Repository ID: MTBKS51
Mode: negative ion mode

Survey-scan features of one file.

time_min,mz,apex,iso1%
0.85,504.762,3.5e2,-
0.85,232.898,3.1e2,-
0.85,159.969,1.7e2,-
0.85,350.824,1.3e2,-
0.85,507.738,1.3e2,-
0.85,608.691,1.3e2,-
0.85,506.749,1.1e2,-
0.86,197.920,3.6e2,-
0.86,259.026,1.3e2,-
0.86,703.957,8.7e1,-
0.86,102.059,7.8e1,-
0.87,603.007,2.0e2,-
0.87,738.939,1.2e2,-
0.89,353.095,2.0e2,-
0.89,339.074,1.2e2,-
0.90,309.072,9.5e1,-
0.91,565.051,8.0e2,24
0.91,261.077,1.1e2,-
0.92,316.745,2.2e2,-
0.92,700.977,1.2e2,-
0.92,318.747,1.1e2,-
0.92,363.014,8.7e1,-
0.92,549.055,7.0e1,-
0.93,232.893,4.3e2,-
0.93,262.060,3.9e2,-
0.93,606.078,2.4e2,-
0.93,397.988,2.2e2,-
0.93,158.049,9.1e1,-
0.94,404.107,6.3e2,-
0.94,1161.273,6.0e2,-
0.94,917.130,4.3e2,-
0.94,604.174,3.9e2,-
0.94,955.082,1.8e2,-
0.94,1299.195,1.1e2,-
0.94,649.185,8.5e1,-
0.95,781.204,1.0e3,-
0.95,377.090,7.2e2,-
0.95,440.086,5.7e2,-
0.95,424.030,4.4e2,-
0.95,819.155,4.1e2,30
